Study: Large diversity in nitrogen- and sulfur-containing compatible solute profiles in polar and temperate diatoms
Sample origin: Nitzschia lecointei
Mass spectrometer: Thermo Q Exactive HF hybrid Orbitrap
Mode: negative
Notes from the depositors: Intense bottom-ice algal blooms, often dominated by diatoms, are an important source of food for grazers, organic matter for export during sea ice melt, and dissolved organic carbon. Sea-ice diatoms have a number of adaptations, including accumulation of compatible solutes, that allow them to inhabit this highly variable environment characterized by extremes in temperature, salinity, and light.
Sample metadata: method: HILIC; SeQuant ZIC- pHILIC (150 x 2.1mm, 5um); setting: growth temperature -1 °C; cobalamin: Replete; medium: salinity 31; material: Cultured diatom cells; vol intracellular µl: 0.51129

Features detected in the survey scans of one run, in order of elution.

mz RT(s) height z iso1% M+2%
99.008 734 1.3e5 - - -
229.048 735 1.9e5 - - -
190.073 735 1.5e5 - - -
185.003 735 7.5e4 - - -
181.014 736 3.0e5 - - -
259.977 736 1.5e5 - - -
117.928 736 1.2e5 - - -
115.039 736 1.1e5 - - -
61.017 737 3.6e5 - - -
60.967 737 2.6e5 - - -
118.040 739 6.1e5 - - -
171.067 739 5.7e5 - - -
133.051 739 5.2e5 - - -
61.027 739 3.3e5 - - -
90.009 739 3.2e5 - - -
144.056 739 3.0e5 - - -
214.080 739 2.5e5 - - -
96.969 739 2.2e5 - - -
60.967 739 2.2e5 - - -
228.932 739 1.7e5 - - -
149.046 739 1.6e5 - - -
161.046 739 1.4e5 - - -
173.046 739 1.4e5 - - -
137.035 739 1.3e5 - - -
164.035 739 1.1e5 - - -
173.957 740 1.5e5 - - -
177.040 740 9.1e4 - - -
194.004 741 2.3e5 - - -
194.905 742 4.6e5 - - -
162.959 742 2.7e5 - - -
61.004 742 2.6e5 - - -
60.979 742 2.5e5 - - -
345.011 744 1.1e5 - - -
193.035 744 3.4e5 - - -
227.478 744 2.1e5 - - -
214.081 744 1.7e5 - - -
60.869 745 5.7e5 - - -
105.935 745 1.3e5 - - -
112.998 745 1.3e5 - - -
232.925 745 1.1e5 - - -
146.072 747 1.9e5 - - -
324.033 747 1.2e5 - - -
87.019 747 1.1e5 - - -
121.051 747 5.9e5 - - -
92.049 747 1.8e5 - - -
227.481 747 1.8e5 - - -
78.958 747 1.1e5 - - -
174.954 747 7.7e4 - - -
154.947 748 5.4e5 - - -
60.957 748 3.2e5 - - -
119.024 748 1.5e5 - - -
105.045 749 5.9e5 - - -
148.051 749 5.1e5 - - -
399.047 749 3.1e5 - - -
138.066 749 2.7e5 - - -
99.019 749 2.7e5 - - -
177.078 749 2.3e5 - - -
111.019 749 1.9e5 - - -
194.940 749 1.1e5 - - -
100.039 749 1.1e5 - - -
130.040 750 6.4e5 - - -
118.040 750 5.4e5 - - -
157.051 750 5.1e5 - - -
134.035 750 5.0e5 - - -
156.942 750 3.4e5 - - -
144.056 750 2.7e5 - - -
189.078 750 2.6e5 - - -
198.078 750 2.4e5 - - -
202.073 750 2.3e5 - - -
116.024 750 2.2e5 - - -
121.040 750 2.1e5 - - -
187.062 750 1.8e5 - - -
173.083 750 1.8e5 - - -
137.035 750 1.7e5 - - -
146.035 750 1.4e5 - - -
118.941 750 1.3e5 - - -
206.163 750 1.0e5 - - -
503.163 751 2.9e5 - - -
148.952 751 1.6e5 - - -
115.039 751 1.2e5 - - -
283.637 751 1.0e5 - - -
122.967 752 2.0e5 - - -
243.018 752 1.8e5 - - -
188.939 752 1.6e5 - - -
222.915 753 2.5e5 - - -
103.003 754 2.4e5 - - -
87.044 754 1.0e5 - - -
60.967 755 3.5e5 - - -
199.170 756 8.8e4 - - -
60.957 757 2.9e5 - - -
227.481 757 2.1e5 - - -
486.187 757 1.5e5 - - -
355.154 757 1.4e5 - - -
116.933 757 1.3e5 - - -
91.021 757 1.3e5 - - -
85.028 757 1.0e5 - - -
375.132 758 6.2e5 - - -
60.869 758 5.4e5 - - -
61.005 758 2.9e5 - - -
60.978 758 2.7e5 - - -
397.114 758 2.1e5 - - -
213.074 758 2.1e5 - - -
374.128 758 9.5e4 - - -
389.126 759 2.2e5 - - -
141.001 759 1.4e5 - - -
262.908 759 1.2e5 - - -
61.006 760 1.5e5 - - -
160.051 761 1.5e5 - - -
431.089 761 1.1e5 - - -
124.051 762 3.0e5 - - -
89.023 762 2.6e5 - - -
144.056 762 1.9e5 - - -
96.056 762 1.4e5 - - -
66.009 763 4.7e5 - - -
111.055 763 3.8e5 - - -
97.040 763 2.2e5 - - -
125.035 763 2.0e5 - - -
134.071 763 1.6e5 - - -
190.073 763 1.4e5 - - -
101.060 763 1.2e5 - - -
129.018 763 9.9e4 - - -
115.003 764 6.0e5 - - -
65.997 764 3.9e5 - - -
261.073 764 2.5e5 - - -
134.046 764 1.9e5 - - -
118.941 764 1.8e5 - - -
60.869 765 5.1e5 - - -
173.957 765 1.3e5 - - -
87.019 766 1.3e5 - - -
64.000 766 1.3e5 - - -
72.008 766 1.3e5 - - -
161.083 767 1.2e5 - - -
61.004 768 2.8e5 - - -
60.869 769 5.3e5 - - -
100.985 770 2.7e5 - - -
112.998 771 1.4e5 - - -
213.074 772 2.1e5 - - -
87.044 772 1.1e5 - - -
61.017 773 2.8e5 - - -
114.055 773 9.6e4 - - -
459.110 774 2.6e5 - - -
453.094 774 1.5e5 - - -
831.300 775 2.6e5 - - -
172.062 775 1.5e5 - - -
171.012 775 1.5e5 - - -
853.283 775 1.1e5 - - -
210.078 775 1.1e5 - - -
261.060 776 5.5e5 - - -
61.027 776 3.4e5 - - -
451.123 776 2.4e5 - - -
60.957 777 2.8e5 - - -
665.216 777 1.6e5 - - -
260.064 777 2.7e5 - - -
160.051 777 1.3e5 - - -
107.037 777 1.3e5 - - -
163.024 777 1.0e5 - - -
72.008 777 9.5e4 - - -
131.035 778 6.2e5 - - -
130.040 778 4.8e5 - - -
198.078 778 2.2e5 - - -
420.082 778 1.3e5 - - -
171.138 778 1.2e5 - - -
82.040 779 6.2e5 - - -
134.035 779 6.1e5 - - -
123.055 779 5.2e5 - - -
150.067 779 5.2e5 - - -
108.019 779 4.9e5 - - -
159.067 779 4.8e5 - - -
95.024 779 4.6e5 - - -
93.008 779 4.6e5 - - -
186.078 779 4.5e5 - - -
138.066 779 4.2e5 - - -
107.024 779 4.1e5 - - -
147.067 779 3.7e5 - - -
243.049 779 3.7e5 - - -
110.035 779 3.7e5 - - -
86.024 779 3.5e5 - - -
99.019 779 3.0e5 - - -
111.019 779 2.7e5 - - -
96.056 779 2.4e5 - - -
161.045 779 2.2e5 - - -
137.035 779 2.2e5 - - -
125.035 779 2.2e5 - - -
173.083 779 2.1e5 - - -
152.046 779 1.5e5 - - -
87.019 779 1.3e5 - - -
150.030 779 1.1e5 - - -
200.986 780 2.7e5 - - -
323.029 780 9.8e4 - - -
242.053 781 1.8e5 - - -
64.000 781 1.6e5 - - -
101.060 781 1.2e5 - - -
116.934 781 1.1e5 - - -
173.957 781 1.0e5 - - -
122.967 782 1.1e5 - - -
72.992 782 1.1e5 - - -
162.959 783 1.5e5 - - -
61.004 784 5.2e5 - - -
61.027 784 2.8e5 - - -
141.001 784 1.2e5 - - -
